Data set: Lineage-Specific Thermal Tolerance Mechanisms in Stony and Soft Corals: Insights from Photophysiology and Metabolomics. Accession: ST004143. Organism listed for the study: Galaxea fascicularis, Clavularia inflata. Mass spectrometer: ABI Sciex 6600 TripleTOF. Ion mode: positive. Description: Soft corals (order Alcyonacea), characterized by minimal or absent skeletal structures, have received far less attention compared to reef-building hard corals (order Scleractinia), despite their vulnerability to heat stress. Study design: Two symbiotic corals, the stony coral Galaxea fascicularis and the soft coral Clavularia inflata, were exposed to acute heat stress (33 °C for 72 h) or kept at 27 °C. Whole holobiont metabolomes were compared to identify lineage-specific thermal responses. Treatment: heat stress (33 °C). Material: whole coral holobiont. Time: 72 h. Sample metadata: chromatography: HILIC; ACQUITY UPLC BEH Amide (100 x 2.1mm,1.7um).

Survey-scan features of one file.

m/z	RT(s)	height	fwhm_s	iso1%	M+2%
275.055	166	1.6e6	5	-	-
230.140	166	1.2e6	44	-	-
189.113	166	1.0e6	24	-	-
880.594	166	9.3e5	3	-	-
142.007	166	8.2e5	8	-	-
448.342	167	6.2e6	7	-	-
676.491	167	4.3e6	7	32	-
1008.588	167	8.3e5	3	-	-
472.342	167	7.9e6	3	31	-
476.374	167	4.1e6	3	29	-
151.098	167	1.0e6	17	-	-
519.314	168	9.3e6	3	30	-
188.128	168	3.6e6	3	-	-
662.476	168	1.0e6	5	-	-
407.189	168	9.6e5	3	-	-
376.248	168	9.1e5	7	-	-
442.389	169	2.3e6	3	-	-
474.359	169	1.3e6	3	-	-
298.119	169	1.0e6	5	-	-
464.265	169	8.4e5	4	-	-
226.134	169	7.2e6	3	-	-
595.246	169	5.1e6	3	29	-
113.035	169	3.5e6	7	-	-
608.429	169	2.6e6	8	-	-
601.264	169	2.6e6	3	-	-
637.228	169	2.1e6	3	-	-
806.651	169	2.0e6	5	51	-
449.346	169	1.9e6	7	-	-
820.667	169	1.8e6	6	55	-
557.299	169	1.7e6	3	-	-
766.617	169	1.4e6	9	45	-
123.067	169	1.3e6	71	-	-
631.436	169	1.3e6	10	-	-
653.203	169	1.2e6	3	-	-
639.227	169	1.1e6	3	-	-
452.373	169	1.0e6	4	-	-
574.326	170	1.2e7	3	30	-
792.635	170	8.0e6	5	59	22
539.289	170	5.2e6	3	33	-
620.295	170	5.0e6	3	49	26
331.284	170	3.9e6	3	-	-
632.272	170	2.5e6	3	-	-
94.065	170	1.1e6	18	-	-
634.270	170	1.1e6	3	-	-
81.070	170	9.1e5	5	-	-
191.154	170	8.7e5	15	-	-
194.118	171	8.3e6	3	-	-
446.327	171	5.4e6	3	34	-
426.358	171	3.0e6	3	-	-
85.029	171	8.6e5	15	-	-
684.577	171	7.4e6	5	42	12
414.358	171	4.2e6	3	-	-
778.619	171	2.8e6	5	45	20
665.189	171	1.7e6	5	68	-
213.113	171	1.2e6	28	-	-
480.332	171	1.0e6	7	-	-
769.594	171	9.7e5	9	-	-
424.342	172	5.8e6	3	22	-
764.603	172	5.4e6	6	56	-
655.534	172	3.3e6	4	-	-
636.460	172	3.0e6	5	36	-
137.038	172	2.6e6	4	-	-
103.050	172	8.7e5	16	-	-
656.546	173	6.1e6	4	49	-
670.561	173	5.4e6	16	-	-
156.150	173	4.4e6	5	-	-
738.586	173	1.7e6	24	55	-
185.082	173	1.5e6	18	-	-
279.243	173	1.5e6	3	-	-
163.123	173	1.4e6	5	-	-
140.093	173	1.1e6	72	-	-
73.076	173	9.8e5	17	-	-
71.717	173	7.6e6	3	-	-
801.607	173	6.1e6	8	-	-
159.028	173	5.4e6	3	-	-
511.256	173	2.8e6	4	-	-
71.605	173	2.7e6	3	-	-
648.210	173	2.5e6	5	57	-
872.604	173	2.3e6	6	50	-
750.587	173	2.1e6	5	42	-
646.190	173	1.6e6	4	-	-
349.274	173	1.4e6	10	-	-
154.061	173	1.2e6	22	-	-
81.045	173	1.2e6	18	-	-
116.071	173	1.2e6	11	-	-
225.164	173	9.7e5	9	-	-
133.076	173	9.5e5	17	-	-
783.609	173	9.1e5	11	-	-
434.249	173	8.2e5	5	-	-
107.060	173	8.2e5	15	-	-
138.043	174	1.1e7	4	-	-
172.133	174	4.9e6	3	-	-
736.573	174	4.1e6	6	53	-
531.375	174	3.4e6	8	-	-
660.447	174	3.2e6	3	47	-
560.359	174	2.8e6	5	-	-
642.531	174	2.4e6	11	40	-
398.327	174	1.7e6	3	-	-
714.066	174	1.6e6	9	-	-
643.441	174	1.3e6	3	-	-
236.018	174	1.2e6	4	-	-
110.035	174	1.2e6	4	-	-
361.245	174	1.1e6	16	-	-
386.326	175	3.8e6	3	-	-
628.514	175	2.6e6	3	-	-
642.435	175	1.8e6	3	-	-
119.086	175	1.2e6	20	-	-
712.570	175	1.1e6	10	-	-
258.135	175	1.1e6	3	-	-
157.101	175	8.8e5	11	-	-
145.101	175	8.2e5	7	-	-
221.095	175	3.2e6	5	-	-
118.065	175	2.6e6	5	-	-
281.190	175	1.4e6	10	-	-
710.557	175	1.1e6	12	60	-
197.132	175	8.9e5	5	-	-
103.054	176	1.5e6	4	-	-
165.088	176	8.2e5	16	-	-
372.311	177	4.9e6	3	-	-
86.060	177	4.8e6	13	-	-
548.394	177	4.0e6	4	28	-
356.279	177	2.2e6	4	-	-
382.295	177	1.2e6	3	-	-
546.379	177	1.1e7	3	38	-
175.079	177	8.0e6	3	15	-
251.179	177	3.4e6	7	-	-
279.174	177	3.1e6	7	29	-
553.331	177	1.8e6	9	-	-
141.139	177	1.4e6	6	-	-
939.511	177	1.4e6	5	-	-
482.348	177	1.3e6	4	-	-
517.361	177	1.2e6	6	-	-
358.295	177	9.9e5	3	-	-
229.121	177	8.9e5	15	-	-
299.200	178	1.0e7	7	20	-
574.468	178	2.1e6	3	-	-
271.169	178	2.0e6	11	-	-
492.369	178	1.6e6	5	-	-
269.190	178	1.5e6	7	-	-
241.122	178	1.4e6	11	-	-
317.211	178	1.3e6	8	-	-
253.195	178	1.2e6	9	-	-
183.117	178	1.2e6	9	-	-
313.180	178	1.0e6	11	-	-
209.132	178	9.9e5	8	-	-
357.206	178	9.8e5	14	-	-
873.075	178	9.2e5	7	-	-
160.097	178	8.9e5	15	-	-
173.132	178	8.9e5	11	-	-
269.226	178	8.2e5	11	-	-
158.118	179	9.1e6	3	8	-
522.379	179	9.1e6	3	31	-
301.216	179	4.2e6	6	23	-
319.227	179	2.3e6	3	-	-
676.442	179	1.2e6	4	-	-
472.399	179	1.1e6	3	-	-
475.382	179	9.2e5	3	-	-
186.103	179	8.8e5	15	-	-
709.074	179	8.4e5	15	-	-
368.279	179	1.5e6	3	-	-
524.408	180	5.8e6	3	-	-
520.362	180	4.4e6	3	-	-
500.394	180	3.2e6	3	-	-
340.047	180	1.8e6	13	-	-
554.058	180	1.7e6	12	-	-
623.177	180	1.5e6	5	-	-
630.342	180	1.1e6	4	-	-
115.123	181	3.0e6	6	-	-
711.070	181	2.8e6	17	-	-
715.063	181	2.3e6	17	-	-
101.035	181	1.7e6	99	-	-
140.591	181	1.6e6	4	-	-
872.077	181	1.5e6	11	-	-
874.073	181	1.5e6	9	-	-
140.718	181	1.5e6	3	-	-
556.055	181	1.4e6	5	-	-
551.062	181	1.1e6	9	-	-
339.048	181	9.5e5	7	-	-
604.373	181	9.4e6	3	31	-
561.366	181	7.7e6	3	-	-
637.367	181	5.2e6	3	40	-
140.595	181	4.6e6	3	-	-
498.379	181	2.6e6	4	-	-
612.374	181	2.4e6	4	-	-
146.980	181	2.4e6	24	-	-
603.363	181	1.9e6	3	-	-
140.845	181	1.9e6	3	-	-
177.044	181	1.8e6	17	-	-
336.165	181	1.6e6	4	-	-
717.061	181	1.5e6	16	-	-
347.194	181	1.4e6	3	-	-
392.191	181	1.4e6	3	-	-
113.046	181	1.4e6	5	-	-
450.249	181	1.2e6	8	-	-
157.134	181	1.1e6	15	-	-
366.264	181	1.1e6	5	-	-
155.086	181	1.0e6	14	-	-
538.373	182	1.1e7	3	34	-
503.344	182	7.6e6	7	35	-
166.086	182	2.8e6	5	-	-
